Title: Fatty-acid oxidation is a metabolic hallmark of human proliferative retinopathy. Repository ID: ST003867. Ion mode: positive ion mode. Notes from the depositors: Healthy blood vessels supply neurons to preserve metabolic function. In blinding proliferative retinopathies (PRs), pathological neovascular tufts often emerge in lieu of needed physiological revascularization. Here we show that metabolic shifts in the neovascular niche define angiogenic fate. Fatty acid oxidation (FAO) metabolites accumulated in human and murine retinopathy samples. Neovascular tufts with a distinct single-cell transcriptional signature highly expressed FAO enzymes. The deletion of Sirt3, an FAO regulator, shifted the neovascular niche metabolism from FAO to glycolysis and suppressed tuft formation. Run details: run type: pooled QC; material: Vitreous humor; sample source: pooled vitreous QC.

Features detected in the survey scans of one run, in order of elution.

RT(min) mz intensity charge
5.91 141.983 2.5e5 -
5.91 242.284 2.5e5 1
5.91 203.053 2.3e5 -
5.91 112.018 2.3e5 -
5.91 318.887 2.2e5 -
5.91 342.140 2.2e5 -
5.91 303.884 2.1e5 -
5.91 504.834 2.0e5 -
5.91 486.823 2.0e5 -
5.91 142.962 2.0e5 -
5.91 142.959 1.8e5 -
5.91 299.890 1.8e5 -
5.91 364.122 1.8e5 -
5.91 170.961 1.7e5 -
5.91 99.512 1.7e5 -
5.91 344.212 1.5e5 1
5.91 328.892 1.5e5 -
5.91 109.022 1.5e5 -
5.91 158.961 1.5e5 -
5.91 142.991 1.5e5 -
5.91 97.514 1.4e5 -
5.91 167.013 1.4e5 -
5.91 171.993 1.4e5 -
5.91 98.014 1.4e5 -
5.91 169.977 1.4e5 -
5.91 137.000 1.4e5 -
5.91 408.787 1.3e5 -
5.91 275.889 1.3e5 -
5.91 128.951 1.3e5 -
5.91 215.980 1.2e5 -
5.91 180.087 1.2e5 -
5.91 130.966 1.2e5 -
5.91 109.522 1.1e5 -
5.91 149.940 1.1e5 -
5.91 147.076 1.1e5 -
5.91 118.086 9.8e4 -
5.91 226.012 9.7e4 -
5.91 129.959 9.4e4 -
5.91 183.982 9.4e4 -
5.91 308.858 9.3e4 -
5.91 232.206 8.9e4 -
5.92 312.363 3.9e5 1
5.92 200.237 3.6e5 1
5.92 430.389 2.4e5 1
5.93 272.259 1.7e5 1
5.93 557.414 1.4e5 -
5.93 89.035 1.0e5 -
5.93 282.049 9.0e4 -
5.94 245.186 5.6e5 1
5.94 113.054 1.2e5 -
5.94 318.300 9.3e4 -
5.95 266.075 9.6e5 1
5.95 244.093 9.1e5 1
5.95 122.096 2.5e5 -
5.95 340.260 2.1e5 1
5.95 487.179 1.5e5 -
5.96 125.986 2.0e5 -
5.96 214.084 1.6e5 -
5.96 212.118 1.0e5 -
5.97 371.228 2.6e5 1
5.97 402.358 2.1e5 1
5.97 146.081 2.0e5 -
5.98 231.170 1.2e6 1
5.98 284.331 2.8e5 1
5.99 329.186 2.0e5 1
5.99 593.443 1.8e5 2
6.00 288.290 3.9e5 1
6.00 152.043 2.4e5 -
6.00 80.948 1.2e5 -
6.00 293.063 9.9e4 -
6.00 185.103 9.3e4 -
6.01 149.023 7.3e5 -
6.01 230.140 6.2e5 -
6.01 300.166 9.9e4 -
6.02 87.055 5.3e5 -
6.02 290.269 3.4e5 1
6.02 339.207 7.1e5 1
6.02 278.248 4.3e5 1
6.02 139.988 2.9e5 -
6.02 224.012 2.9e5 -
6.02 213.983 2.3e5 -
6.03 217.155 1.4e6 1
6.03 342.264 5.6e5 1
6.04 159.969 1.2e6 -
6.04 184.986 1.2e6 -
6.04 174.953 6.3e5 -
6.04 183.989 6.1e5 -
6.04 131.930 5.3e5 -
6.04 111.020 5.2e5 -
6.04 287.889 4.9e5 -
6.04 139.963 4.5e5 -
6.04 186.981 4.2e5 -
6.04 181.988 4.1e5 -
6.04 274.274 3.4e5 1
6.04 140.962 3.3e5 -
6.04 110.522 3.0e5 -
6.04 140.996 2.7e5 -
6.04 89.507 2.6e5 -
6.04 109.022 2.0e5 -
6.04 97.514 1.8e5 -
6.04 133.927 1.3e5 -
6.04 244.227 1.2e5 -
6.05 263.074 5.4e5 1
6.05 311.156 4.4e5 1
6.05 221.045 2.0e5 -
6.05 579.427 1.3e5 2
6.05 256.300 9.1e4 -
6.06 169.986 8.0e5 -
6.06 200.201 1.5e5 -
6.06 128.131 1.1e5 -
6.06 294.243 9.5e4 -
6.07 124.087 1.4e6 -
6.07 87.055 5.9e5 -
6.07 188.152 4.4e5 1
6.07 373.161 2.9e5 -
6.07 199.064 2.7e5 -
6.08 364.122 3.4e5 -
6.08 162.076 1.3e5 -
6.08 316.983 1.1e5 -
6.08 261.971 9.1e4 -
6.09 108.011 4.0e5 -
6.09 112.051 3.7e5 -
6.09 251.037 1.6e5 -
6.09 326.938 1.4e5 -
6.09 420.015 1.4e5 -
6.09 127.021 1.1e5 -
6.09 273.019 9.3e4 -
6.09 523.049 8.7e4 -
6.09 258.109 2.5e5 -
6.09 429.971 1.5e5 -
6.09 304.956 1.4e5 -
6.09 167.049 1.1e5 -
6.09 345.983 1.0e5 -
6.09 295.151 9.8e4 -
6.10 182.190 6.9e5 1
6.10 148.004 5.7e5 -
6.10 345.181 2.2e5 1
6.10 280.091 2.2e5 -
6.10 126.025 1.1e5 -
6.10 398.034 1.1e5 -
6.10 451.953 1.0e5 -
6.11 83.060 1.0e6 -
6.11 381.080 1.6e5 -
6.11 126.020 1.1e5 -
6.11 173.081 9.1e4 -
6.11 360.150 9.0e4 -
6.12 98.512 1.2e6 -
6.12 154.990 1.2e6 -
6.12 139.988 8.6e5 -
6.12 220.968 6.9e5 -
6.12 180.990 5.9e5 -
6.12 131.930 5.7e5 -
6.12 174.954 5.2e5 -
6.12 181.988 4.9e5 -
6.12 186.981 4.5e5 -
6.12 97.969 4.4e5 -
6.12 139.963 3.6e5 -
6.12 143.959 3.2e5 -
6.12 140.996 2.9e5 -
6.12 141.983 2.9e5 -
6.12 140.962 2.8e5 -
6.12 89.507 2.5e5 -
6.12 183.986 2.2e5 -
6.12 213.983 2.2e5 -
6.12 142.962 2.0e5 -
6.12 110.522 1.7e5 -
6.12 615.456 1.6e5 2
6.12 261.995 1.5e5 -
6.12 142.959 1.4e5 -
6.12 133.927 1.3e5 -
6.12 327.337 1.0e5 -
6.13 467.138 1.3e5 -
6.13 157.170 1.1e5 -
6.14 364.122 6.6e5 -
6.14 87.055 6.4e5 -
6.14 325.171 5.2e5 1
6.14 318.301 1.3e5 -
6.14 200.092 1.1e5 -
6.14 246.243 1.0e5 -
6.15 300.290 1.8e5 -
6.15 230.212 1.1e5 -
6.15 173.081 1.0e5 -
6.16 141.000 1.2e6 -
6.16 101.071 7.2e5 -
6.16 214.084 1.3e5 -
6.16 349.111 9.1e4 -
6.16 184.170 8.8e4 -
6.16 150.128 3.6e5 1
6.16 215.139 1.8e5 -
6.16 214.085 1.5e5 -
6.16 275.009 9.9e4 -
6.16 313.191 9.1e4 -
6.17 96.044 8.0e5 -
6.18 118.065 1.0e6 -
6.18 244.079 3.0e5 -
6.19 114.091 7.6e5 -
6.19 250.178 4.5e5 -
6.19 246.095 3.6e5 1
6.19 299.306 1.2e5 -
6.19 266.173 8.7e4 -
6.20 601.440 1.7e5 2
6.20 187.999 1.6e5 -
6.20 244.227 1.2e5 -
6.20 413.266 1.1e5 1
6.21 105.954 5.7e5 -
6.21 145.979 1.3e5 -
6.22 103.956 1.2e6 -
6.22 121.966 7.8e5 -
6.22 86.060 7.1e5 1
6.22 150.058 6.8e5 1
6.22 127.073 4.1e5 -
6.22 123.964 3.4e5 -
6.22 187.144 2.1e5 -
6.22 189.123 1.6e5 -
6.23 245.075 8.3e5 1
6.23 158.190 1.4e5 -
6.23 327.207 1.8e5 1
6.23 262.091 1.8e5 -
6.23 267.171 1.1e5 -
6.24 214.095 1.3e5 -
6.25 432.281 1.2e6 1
6.25 637.469 1.2e5 2
6.25 295.151 1.2e5 -
6.25 201.123 9.9e4 -
6.25 415.254 8.7e4 -
6.26 101.071 8.6e5 -
6.26 114.091 7.8e5 -
6.26 272.259 2.5e5 1
6.26 184.986 1.3e5 -
6.27 217.107 6.6e5 -
6.27 112.051 4.8e5 -
6.27 218.211 1.8e5 -
6.28 134.032 3.6e5 -
6.29 271.274 3.6e5 1
6.29 205.051 1.2e5 -
6.29 267.078 9.0e4 -
6.30 341.353 1.7e5 1
6.30 255.116 5.7e5 1
6.30 86.095 1.2e5 -
6.31 236.178 8.1e5 1
6.31 86.096 5.7e5 1
6.31 235.591 1.7e5 -
6.31 234.773 1.1e5 -
6.31 257.162 1.1e5 -
6.32 83.060 9.3e5 -
6.32 114.091 8.2e5 -
6.32 623.453 2.3e5 2
6.35 154.072 2.2e5 -
6.35 125.986 2.0e5 -
6.36 142.098 3.0e5 -
6.36 364.122 2.8e5 -
6.36 214.084 1.2e5 -
6.37 157.134 1.2e5 -
6.37 659.482 1.1e5 2
6.37 333.158 1.0e5 1
6.37 172.133 9.9e4 -
6.37 313.321 9.0e4 -
6.38 505.218 3.1e5 1
6.39 364.122 3.0e5 -
6.39 146.154 1.2e5 -
6.39 202.069 9.4e4 -
6.40 80.948 2.1e5 -
6.41 149.023 6.7e5 -
6.41 165.114 6.0e5 -
6.41 645.466 1.6e5 -
6.41 205.080 1.4e5 -
6.41 293.084 1.1e5 -
6.42 100.051 1.1e6 1
6.42 122.033 1.1e6 -
6.43 645.968 1.3e5 -
6.45 184.986 5.8e5 -
6.45 172.956 4.2e5 -
6.45 224.012 2.1e5 -
6.45 213.983 1.4e5 -
6.45 174.953 1.2e5 -
6.46 142.123 3.4e5 -
6.46 254.139 2.5e5 1
6.46 214.085 1.2e5 -
6.47 523.855 1.1e5 1
6.47 500.839 9.9e4 1
6.48 227.677 2.7e5 -
6.48 184.145 1.3e5 -
6.48 151.097 1.0e5 -
6.49 285.290 2.0e5 1
6.49 168.102 1.6e5 -
6.50 385.379 7.6e5 1
6.50 114.066 5.3e5 -
6.50 268.091 3.4e5 1
6.50 150.091 2.2e5 -
6.50 157.084 1.0e5 -
6.50 138.995 1.0e6 -
6.50 475.326 9.2e5 1
6.50 159.969 5.9e5 -
6.50 246.109 3.8e5 -
6.50 498.402 2.6e5 1
6.50 299.890 1.8e5 -
6.50 213.178 9.3e4 -
6.50 142.959 8.8e4 -
6.51 139.988 4.9e5 -
6.51 138.091 3.1e5 1
6.51 186.981 3.0e5 -
6.51 181.988 2.1e5 1
6.51 494.812 2.1e5 -
6.51 140.962 1.7e5 -
6.51 275.889 1.0e5 -
6.52 115.069 1.3e6 -
6.52 476.307 7.6e5 1
6.52 111.092 1.0e5 -
6.53 135.003 4.0e5 -
6.53 156.138 3.2e5 -
6.53 217.015 3.2e5 -
6.53 160.133 1.5e5 -
6.53 219.013 1.3e5 -
6.53 214.095 1.2e5 -
6.53 144.138 1.2e5 -
6.54 100.112 1.0e6 1
6.54 83.085 1.3e5 -
6.55 86.071 9.4e5 -
6.55 136.051 1.5e5 -
6.55 136.044 8.8e4 -
6.56 113.477 4.0e5 -
6.56 360.150 2.7e5 -
6.56 213.991 1.5e5 -
6.57 228.122 4.7e5 -
6.57 667.479 1.7e5 2
6.57 358.310 1.5e5 -
6.57 113.060 1.4e5 -
6.57 158.118 9.2e4 -
6.57 137.045 5.0e5 -
6.57 152.022 4.4e5 -
6.57 113.771 1.5e5 -
6.58 250.104 1.9e5 -
6.58 116.107 1.6e5 -
6.59 291.045 1.2e6 1
6.59 146.154 2.1e5 -
6.59 536.166 1.8e5 -
6.60 284.186 1.5e6 1
6.60 249.061 6.6e5 -
6.60 177.075 2.7e5 -
6.60 159.092 2.1e5 -
6.60 114.660 2.0e5 -
6.60 146.060 2.0e5 -
6.60 445.120 1.5e5 -
6.60 704.008 1.3e5 -
6.60 130.065 1.1e5 -
6.60 138.052 1.1e5 -
6.60 257.176 1.1e5 -
6.61 357.348 1.9e5 -
6.61 794.605 1.5e5 -
6.61 300.043 1.0e5 -
6.62 184.986 1.6e6 -
6.62 110.020 1.3e6 -
6.62 113.964 9.4e5 -
6.62 159.969 9.0e5 -
6.62 98.512 7.5e5 -
6.62 180.990 6.7e5 -
6.62 223.988 6.5e5 -
6.62 154.990 5.3e5 -
6.62 139.963 5.2e5 -
6.62 97.969 5.0e5 -
6.62 114.072 4.4e5 1
6.62 217.015 4.3e5 -
6.62 140.996 4.1e5 -
6.62 303.884 3.2e5 -
6.62 235.181 2.3e5 -
6.62 494.812 2.3e5 -
6.62 224.012 2.0e5 -
6.62 103.956 1.8e5 -
6.62 128.951 1.2e5 -
6.62 130.966 1.1e5 -
6.63 782.570 9.0e5 1
6.63 136.112 1.9e5 -
6.64 267.112 3.8e5 1
6.64 768.590 1.0e5 -
6.64 175.054 9.6e4 -
6.64 268.091 2.2e5 -
6.65 246.109 6.9e5 1
6.65 364.121 3.1e5 -
6.65 219.098 1.8e5 -
6.65 342.139 9.9e4 -
6.66 141.000 7.5e5 1
6.66 217.107 5.6e5 -
6.67 786.601 1.0e6 1
6.67 114.091 7.7e5 -
6.67 784.586 6.2e5 1
6.67 689.492 9.3e4 2
6.67 82.945 9.0e4 -
6.68 155.154 5.5e5 1
6.68 788.618 4.3e5 1
6.68 104.071 1.3e5 -
6.68 184.144 1.3e5 -
6.69 399.358 1.9e5 1
6.69 120.066 1.4e5 -
6.70 209.092 2.4e5 1
6.70 421.340 2.1e5 1
6.70 192.066 1.1e5 -
6.70 406.132 1.0e5 -
6.71 758.570 1.6e6 1
6.71 780.552 1.4e5 1
6.71 84.508 1.4e5 -
